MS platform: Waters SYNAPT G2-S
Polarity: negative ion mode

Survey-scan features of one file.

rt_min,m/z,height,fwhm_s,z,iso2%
4.24,243.123,8.7e2,6,-,-
4.24,428.193,7.3e2,6,-,-
4.24,411.126,5.8e2,7,-,-
4.24,342.181,5.4e2,5,-,-
4.24,429.176,4.2e2,8,-,-
4.24,511.057,2.9e2,14,-,-
4.24,179.056,2.2e2,7,-,-
4.26,311.055,3.6e3,6,1,-
4.26,736.155,2.2e3,5,1,-
4.26,184.097,2.1e3,7,1,-
4.26,268.038,1.8e3,6,-,-
4.26,473.109,1.0e3,5,-,-
4.26,346.986,5.9e2,9,-,-
4.26,585.087,5.3e2,6,-,-
4.26,517.093,5.2e2,9,-,-
4.26,637.146,4.9e2,8,-,-
4.26,254.101,4.3e2,5,-,-
4.26,519.113,4.2e2,3,-,-
4.26,267.030,3.8e2,11,-,-
4.26,617.022,3.7e2,4,-,-
4.26,253.038,2.4e2,11,-,-
4.28,1035.207,2.5e3,4,-,-
4.28,515.086,1.6e3,11,1,-
4.28,268.155,1.2e3,3,-,-
4.28,403.196,8.3e2,4,-,-
4.28,359.171,7.5e2,7,-,-
4.28,315.180,5.2e2,10,-,-
4.28,252.034,5.1e2,18,-,-
4.28,295.154,4.6e2,5,-,-
4.28,347.170,4.6e2,4,-,-
4.28,491.080,3.5e2,14,-,-
4.30,771.381,4.2e3,4,1,-
4.30,361.151,3.1e3,7,1,-
4.30,254.139,2.1e3,5,-,-
4.30,904.296,2.0e3,4,-,-
4.30,604.243,1.1e3,4,1,-
4.30,271.155,7.0e2,9,-,-
4.30,239.090,5.3e2,4,-,-
4.30,626.224,5.2e2,4,1,-
4.30,515.144,5.0e2,4,-,-
4.30,127.112,4.2e2,4,-,-
4.30,240.124,3.2e2,7,-,-
4.30,289.129,2.8e2,4,-,-
4.31,361.149,2.3e3,6,1,-
4.31,387.166,1.3e3,7,-,-
4.31,153.092,1.1e3,5,-,-
4.31,431.191,9.9e2,5,-,-
4.31,219.064,4.2e2,4,-,-
4.31,363.165,3.4e2,11,-,-
4.31,333.007,3.3e2,19,-,-
4.31,246.992,2.9e2,14,-,-
4.31,505.135,2.7e2,6,-,-
4.31,323.057,2.5e2,12,-,-
4.31,417.122,2.4e2,8,-,-
4.33,455.096,8.7e2,5,-,-
4.33,379.012,7.1e2,12,-,-
4.33,227.129,5.8e2,7,-,-
4.33,443.193,4.1e2,13,-,-
4.33,273.077,3.4e2,11,-,-
4.33,461.075,2.9e2,8,-,-
4.33,485.109,2.6e2,11,-,-
4.33,252.085,2.6e2,14,-,-
4.35,243.081,2.0e3,5,-,-
4.35,277.129,1.8e3,5,-,-
4.35,347.134,1.0e3,4,-,-
4.35,413.106,8.6e2,4,-,-
4.35,113.024,8.2e2,6,-,-
4.35,441.175,5.0e2,9,-,-
4.35,172.076,4.2e2,16,-,-
4.35,157.122,4.1e2,3,-,-
4.36,385.150,3.5e3,6,1,-
4.36,284.149,1.4e3,4,-,-
4.36,199.096,1.2e3,7,-,-
4.36,292.116,8.6e2,5,-,-
4.36,193.035,7.4e2,5,-,-
4.36,405.175,5.5e2,18,-,-
4.36,407.193,5.1e2,4,-,-
4.36,221.080,5.0e2,7,-,-
4.36,375.181,3.8e2,18,-,-
4.36,431.226,2.9e2,7,-,-
4.36,165.103,2.9e2,4,-,-
4.36,199.133,2.3e2,18,-,-
4.38,321.155,2.6e3,6,1,-
4.38,485.166,2.0e3,6,1,-
4.38,245.139,9.6e2,8,-,-
4.38,271.191,8.1e2,5,-,-
4.38,427.197,6.1e2,7,-,-
4.38,425.169,5.9e2,7,-,-
4.38,257.101,4.2e2,6,-,-
4.38,277.166,4.0e2,9,-,-
4.38,280.119,3.6e2,9,-,-
4.38,395.173,2.8e2,14,-,-
4.38,248.093,2.5e2,5,-,-
4.38,375.146,2.2e2,6,-,-
4.40,137.024,1.1e3,11,-,-
4.40,306.137,6.7e2,7,-,-
4.40,186.113,6.5e2,6,-,-
4.40,223.061,5.6e2,8,-,-
4.40,256.119,4.6e2,5,-,-
4.40,393.159,2.5e2,12,-,-
4.40,163.040,2.3e2,24,-,-
4.43,435.223,2.9e3,5,1,-
4.43,459.093,2.1e3,7,1,-
4.43,633.294,1.3e3,5,2,-
4.43,656.298,1.1e3,7,2,-
4.43,223.097,7.7e2,5,-,-
4.43,529.134,6.2e2,5,1,-
4.43,265.144,5.5e2,6,-,-
4.43,481.076,4.5e2,5,-,-
4.43,409.209,3.6e2,6,-,-
4.43,509.043,3.3e2,8,1,-
4.43,411.164,2.6e2,21,-,-
4.44,185.118,1.4e3,8,-,-
4.44,283.119,1.4e3,6,-,-
4.44,285.171,1.1e3,5,-,-
4.44,449.109,1.0e3,6,1,-
4.44,261.113,7.6e2,5,-,-
4.44,271.116,5.0e2,7,-,-
4.44,299.186,4.9e2,11,-,-
4.44,349.202,3.3e2,5,-,-
4.44,415.198,2.4e2,8,-,-
4.46,203.129,3.4e3,6,-,-
4.46,230.140,1.7e3,4,-,-
4.46,433.206,1.2e3,7,1,-
4.46,241.145,1.0e3,5,1,-
4.46,373.150,7.9e2,8,-,-
4.46,194.045,7.4e2,6,-,-
4.46,139.076,3.3e2,4,-,-
4.46,106.066,2.9e2,4,-,-
4.48,273.171,1.6e3,5,-,-
4.48,425.146,1.5e3,6,-,-
4.48,337.127,7.1e2,6,-,-
4.48,418.212,5.5e2,3,-,-
4.48,522.201,4.4e2,14,-,-
4.48,150.056,4.1e2,6,-,-
4.48,381.131,4.0e2,3,-,-
4.48,224.092,3.5e2,4,-,-
4.48,289.167,2.7e2,17,-,-
4.48,315.102,2.3e2,28,-,-
4.50,469.112,5.9e2,7,-,-
4.50,237.124,5.8e2,5,-,-
4.50,301.148,3.7e2,8,-,-
4.50,225.113,3.6e2,14,-,-
4.50,349.126,2.8e2,5,-,-
4.50,539.131,2.7e2,4,-,-
4.50,472.164,2.2e2,24,-,-
4.51,243.124,3.4e3,11,1,-
4.51,155.107,1.5e3,5,-,-
4.51,575.275,1.5e3,4,-,-
4.51,398.114,1.2e3,4,-,-
4.51,621.271,9.5e2,4,-,-
4.51,738.273,8.4e2,4,-,-
4.51,201.113,5.9e2,6,-,-
4.51,388.109,5.3e2,5,-,-
4.51,242.997,4.3e2,28,-,-
4.51,404.131,4.0e2,5,-,-
4.51,349.164,3.4e2,20,-,-
4.51,337.039,3.2e2,13,-,-
4.51,299.150,2.8e2,12,-,-
4.51,333.192,2.7e2,8,-,-
4.51,121.029,2.7e2,8,-,-
4.51,257.081,2.2e2,6,-,-
4.51,506.208,2.2e2,7,-,-
4.53,198.113,3.4e3,6,1,-
4.53,387.166,3.3e3,5,1,-
4.53,368.081,1.2e3,5,1,-
4.53,212.002,9.9e2,54,-,-
4.53,403.161,9.6e2,5,-,-
4.53,577.120,5.3e2,29,-,-
4.53,349.149,4.2e2,6,-,-
4.53,374.168,4.1e2,4,-,-
4.53,378.155,3.9e2,9,-,-
4.53,177.001,3.0e2,3,-,-
4.53,266.140,2.5e2,12,-,-
4.55,431.193,2.1e3,6,1,-
4.55,455.277,1.6e3,3,-,-
4.55,171.102,1.6e3,6,-,-
4.55,321.011,1.2e3,29,1,19
4.55,380.175,8.6e2,11,-,-
4.55,637.143,6.7e2,21,-,-
4.55,433.115,6.5e2,5,-,-
4.55,373.187,4.8e2,15,-,-
4.55,212.093,4.3e2,4,-,-
4.55,351.182,3.5e2,3,-,-
4.55,286.110,3.5e2,4,-,-
4.55,394.156,3.2e2,8,-,-
4.55,277.003,2.8e2,26,-,-
4.55,285.040,2.5e2,6,-,-
4.55,449.204,2.2e2,9,-,-
4.56,473.073,2.1e3,7,1,-
4.56,319.140,1.2e3,6,-,-
4.56,267.123,1.1e3,5,-,-
4.56,297.041,6.4e2,7,-,-
4.56,346.133,6.2e2,27,-,-
4.56,116.928,2.8e2,40,-,-
4.56,265.119,2.4e2,14,-,-
4.56,384.058,2.2e2,8,-,-
4.58,598.304,3.9e3,5,-,-
4.58,435.224,3.2e3,5,1,-
4.58,604.319,2.9e3,5,1,-
4.58,254.101,2.7e3,7,-,-
4.58,505.099,2.5e3,5,1,-
4.58,411.190,2.3e3,5,-,-
4.58,457.188,2.1e3,5,-,-
4.58,286.039,2.0e3,5,1,-
4.58,329.066,1.1e3,5,-,-
4.58,426.146,6.7e2,5,-,-
4.58,231.124,6.5e2,12,-,-
4.58,220.098,4.4e2,5,-,-
4.58,666.292,3.6e2,7,-,-
4.58,428.159,3.6e2,6,-,-
4.58,411.204,3.4e2,9,-,-
4.58,183.102,2.6e2,16,-,-
4.58,403.193,2.2e2,6,-,-
4.61,395.165,3.7e3,5,-,-
4.61,316.072,1.7e3,6,-,-
4.61,164.072,8.4e2,11,-,-
4.61,271.155,5.5e2,6,-,-
4.61,463.243,5.2e2,6,-,-
4.61,265.107,4.9e2,13,-,-
4.61,295.130,4.9e2,7,-,-
4.61,244.072,4.0e2,5,-,-
4.61,188.010,2.9e2,19,-,-
4.61,359.169,2.5e2,5,-,-
4.63,254.140,3.3e3,6,1,-
4.63,285.171,1.3e3,6,-,-
4.63,465.195,7.1e2,5,-,-
4.63,405.212,6.2e2,3,-,-
4.63,417.119,3.4e2,23,-,-
4.63,549.257,2.6e2,4,-,-
4.63,501.197,2.5e2,5,-,-
4.64,433.208,2.7e3,5,1,-
4.64,179.071,6.1e2,5,-,-
4.66,263.129,3.9e3,5,-,-
4.66,419.098,1.9e3,5,1,-
4.66,219.139,1.4e3,4,-,-
4.66,331.116,1.0e3,4,1,-
4.66,335.148,5.8e2,5,-,-
4.66,165.091,3.5e2,5,-,-
4.66,479.106,3.0e2,10,-,-
4.66,577.130,2.7e2,6,-,-
4.66,379.144,2.7e2,8,-,-
4.68,514.235,2.6e3,8,1,5
4.68,563.177,2.0e3,5,1,-
4.68,181.086,6.6e2,4,-,-
4.68,363.075,5.3e2,16,-,-
4.68,217.123,5.0e2,4,-,-
4.68,513.235,4.5e2,6,-,-
4.70,247.059,2.0e3,5,-,-
4.70,282.135,1.7e3,5,1,-
4.70,243.103,1.7e3,4,-,-
4.70,199.098,1.6e3,6,1,-
4.70,329.102,8.7e2,6,-,-
4.70,271.061,7.6e2,21,-,-
4.70,137.097,6.2e2,6,-,-
4.70,508.223,4.9e2,15,-,-
4.70,525.271,4.2e2,13,-,-
4.70,349.185,3.4e2,11,-,-
4.70,207.066,2.8e2,5,-,-
4.70,179.107,2.3e2,5,-,-
4.70,289.167,2.2e2,10,-,-
4.71,361.151,2.7e3,5,1,-
4.71,387.203,2.5e3,5,1,-
4.71,383.172,1.5e3,5,-,-
4.71,184.098,1.3e3,5,-,-
4.71,238.109,1.1e3,5,-,-
4.71,389.145,9.5e2,9,1,-
4.71,135.045,2.4e2,9,-,-
4.73,363.166,1.5e3,4,-,-
4.73,431.229,6.0e2,8,-,-
4.73,245.139,4.0e2,12,-,-
4.73,279.136,3.9e2,7,-,-
4.73,213.113,2.8e2,9,-,-
4.75,198.113,2.3e3,5,-,-
4.75,265.145,1.3e3,6,1,-
4.75,256.155,5.5e2,6,-,-
4.75,244.155,4.9e2,6,-,-
4.75,253.144,3.8e2,9,-,-
4.75,375.167,2.8e2,8,-,-
4.75,209.119,2.7e2,8,-,-
4.76,385.187,2.2e3,7,1,-
4.76,351.018,2.0e3,26,1,10
4.76,361.187,1.6e3,7,1,-
4.76,174.956,1.2e3,68,-,-
4.76,447.130,1.2e3,6,1,-
4.76,791.428,1.1e3,5,2,-
4.76,269.139,5.7e2,9,-,-
4.76,429.175,3.4e2,19,-,-
4.76,477.140,2.5e2,7,-,-
4.76,443.194,2.5e2,15,-,-
4.76,638.146,2.2e2,15,-,-
4.79,347.172,2.2e3,6,1,-
4.79,475.089,7.0e2,9,1,-
4.79,337.122,5.0e2,5,-,-
4.79,343.085,4.5e2,5,-,-
4.79,421.156,3.0e2,14,-,-
4.79,625.300,2.7e2,10,-,-
4.81,488.160,3.4e3,5,1,-
4.81,359.116,9.4e2,4,-,-
4.81,473.145,8.2e2,6,1,-
4.81,401.037,5.9e2,8,-,-
4.81,648.300,3.4e2,6,-,-
4.81,461.241,2.9e2,5,-,-
4.83,267.160,8.5e2,4,-,-
4.83,284.150,7.1e2,5,-,-
4.83,254.100,6.6e2,4,-,-
4.84,560.308,7.9e2,4,-,-
4.84,474.119,7.6e2,6,-,-
4.84,347.208,6.9e2,8,-,-
4.84,321.155,6.8e2,9,-,-
4.84,411.166,6.4e2,5,-,-
4.84,301.147,5.3e2,5,-,-
4.84,501.197,5.1e2,4,-,-
4.84,403.196,3.1e2,5,-,-
4.86,769.363,4.2e3,5,1,-
4.86,457.144,1.6e3,4,1,-
4.86,785.337,8.2e2,4,-,-
4.86,210.077,8.1e2,4,-,-
4.86,509.160,6.8e2,5,-,-
4.86,257.176,6.5e2,5,-,-
4.86,242.139,6.1e2,6,-,-
4.86,113.024,5.6e2,13,-,-
4.86,513.234,5.2e2,5,-,-
4.86,119.035,5.2e2,5,-,-
4.86,391.195,4.8e2,6,-,-
4.86,529.066,4.7e2,28,-,-
4.86,837.349,4.5e2,4,-,-
4.86,829.378,4.4e2,4,-,-
4.86,179.055,4.3e2,5,-,-
4.86,473.113,4.0e2,6,-,-
4.86,201.113,3.9e2,8,-,-
4.86,200.986,3.4e2,19,-,-
4.86,196.098,3.3e2,5,-,-
4.86,407.207,2.7e2,5,-,-
4.86,493.173,2.7e2,7,-,-
4.86,394.030,2.2e2,4,-,-
4.86,359.172,2.2e2,11,-,-
4.88,395.169,1.0e3,6,1,-
4.88,323.162,9.7e2,6,1,-
4.88,439.160,7.1e2,8,-,-
4.88,474.127,6.2e2,5,-,-
4.88,695.178,4.7e2,13,1,-
4.88,525.128,4.3e2,6,-,-
4.88,472.165,3.7e2,6,-,-
4.88,515.087,3.5e2,27,-,-
4.88,431.148,3.2e2,6,-,-
4.88,479.111,2.9e2,27,-,-
4.90,219.139,4.6e2,5,-,-
4.90,253.017,3.7e2,27,-,-
4.90,493.146,2.9e2,10,-,-
4.90,169.085,2.6e2,5,-,-
4.90,239.129,2.5e2,11,-,-
4.90,399.165,2.3e2,9,-,-
4.90,691.190,2.3e2,10,-,-
4.91,349.202,5.3e2,7,-,-
4.91,247.061,4.9e2,4,-,-
4.91,331.116,4.5e2,7,-,-
4.91,283.061,4.4e2,6,-,-
4.91,183.102,4.1e2,7,-,-
4.91,543.049,3.9e2,5,-,-
4.91,421.161,3.6e2,23,-,-
4.91,479.197,3.0e2,7,-,-
4.91,447.223,2.6e2,11,-,-
4.91,371.131,2.4e2,8,-,-
4.93,243.123,4.1e3,5,1,-
4.93,365.018,1.3e3,43,-,-
4.93,273.170,1.3e3,6,-,-
4.93,444.188,1.1e3,5,-,-
4.93,459.093,8.3e2,8,-,-
4.93,265.105,8.0e2,6,-,-
4.93,429.213,7.2e2,8,1,-
4.93,389.123,5.4e2,5,-,-
4.93,387.000,4.7e2,33,-,-
4.93,382.017,3.5e2,13,-,-
4.93,289.166,3.5e2,7,-,-
4.93,199.134,3.3e2,7,-,-
4.93,137.097,3.1e2,7,-,-
4.93,191.018,2.7e2,20,-,-
4.93,415.196,2.6e2,14,-,-
4.95,221.079,3.2e3,6,1,-
4.95,361.150,2.7e3,5,-,-
4.95,199.097,2.3e3,6,1,-
4.95,223.061,2.1e3,6,-,-
4.95,221.118,1.0e3,6,-,-
4.95,288.127,9.8e2,7,-,-
4.95,283.050,8.3e2,5,-,-
4.95,391.102,7.5e2,6,-,-
4.95,417.212,6.0e2,7,-,-
4.95,204.066,6.0e2,7,-,-
4.95,385.148,4.9e2,8,-,-
4.95,123.044,4.6e2,7,-,-
4.95,427.198,4.1e2,11,-,-
4.95,179.071,4.1e2,6,-,-
4.95,135.081,4.0e2,6,-,-
4.95,515.082,3.3e2,13,1,-
4.95,237.053,3.2e2,5,-,-
4.95,223.099,2.8e2,8,-,-
4.95,547.015,2.8e2,29,-,-
4.98,203.068,4.5e2,6,-,-
4.98,379.210,2.5e2,10,-,-
